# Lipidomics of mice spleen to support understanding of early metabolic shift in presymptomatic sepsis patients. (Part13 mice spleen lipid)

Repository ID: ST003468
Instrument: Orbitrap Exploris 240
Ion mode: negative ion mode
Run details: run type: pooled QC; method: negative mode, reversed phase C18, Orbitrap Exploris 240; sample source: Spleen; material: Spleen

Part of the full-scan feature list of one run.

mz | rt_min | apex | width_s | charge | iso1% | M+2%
852.656 | 13.31 | 2.5e6 | 4 | 1 | 55 | 17
857.674 | 13.31 | 7.1e5 | 5 | 1 | 61 | -
770.570 | 13.31 | 5.8e5 | 6 | 1 | 66 | -
1077.177 | 13.31 | 3.0e5 | 4 | - | - | -
206.973 | 13.32 | 9.2e5 | 22 | - | - | -
1239.162 | 13.32 | 9.2e5 | 14 | - | - | -
1041.199 | 13.32 | 8.6e5 | 12 | 1 | 84 | 102
1294.164 | 13.32 | 7.4e5 | 10 | 1 | 61 | -
1134.228 | 13.32 | 5.2e5 | 5 | 1 | 87 | 45
804.589 | 13.32 | 4.2e5 | 9 | 1 | 58 | -
1242.164 | 13.32 | 4.0e5 | 12 | - | - | -
1071.099 | 13.32 | 3.9e5 | 8 | 1 | 56 | -
1193.094 | 13.32 | 3.6e5 | 8 | - | - | -
1069.097 | 13.32 | 3.3e5 | 4 | 1 | 93 | -
1292.168 | 13.33 | 1.3e6 | 15 | - | - | -
1234.190 | 13.34 | 7.9e5 | 8 | - | - | -
1216.151 | 13.34 | 5.0e5 | 12 | - | - | -
688.589 | 13.34 | 4.6e5 | 3 | 1 | 59 | -
1240.169 | 13.36 | 7.0e5 | 8 | - | - | -
1252.103 | 13.36 | 5.4e5 | 6 | 1 | 72 | 68
817.158 | 13.37 | 6.9e5 | 4 | 1 | 74 | 76
609.558 | 13.37 | 4.7e5 | 6 | - | - | -
1219.131 | 13.37 | 4.6e5 | 9 | - | - | -
1312.071 | 13.37 | 2.9e5 | 5 | - | - | -
1116.056 | 13.38 | 4.8e5 | 6 | - | - | -
1309.175 | 13.38 | 3.1e5 | 12 | 1 | 96 | 86
1019.198 | 13.38 | 3.1e5 | 3 | - | - | -
1164.217 | 13.39 | 2.6e6 | 5 | - | - | -
1093.149 | 13.39 | 1.0e6 | 6 | 1 | 95 | 66
792.612 | 13.39 | 9.0e5 | 5 | 1 | 59 | -
1241.167 | 13.39 | 5.9e5 | 20 | - | - | -
1250.107 | 13.39 | 5.7e5 | 6 | 1 | 74 | -
1015.092 | 13.39 | 2.9e5 | 11 | - | - | -
1026.020 | 13.40 | 7.7e5 | 5 | 1 | 83 | -
1026.305 | 13.40 | 7.6e5 | 5 | 1 | 99 | -
982.116 | 13.40 | 5.0e5 | 5 | - | - | -
1123.207 | 13.40 | 4.8e5 | 11 | - | - | -
1170.082 | 13.40 | 4.8e5 | 6 | 1 | 103 | 99
1115.150 | 13.40 | 3.7e5 | 6 | - | - | -
1115.056 | 13.40 | 2.8e5 | 6 | - | - | -
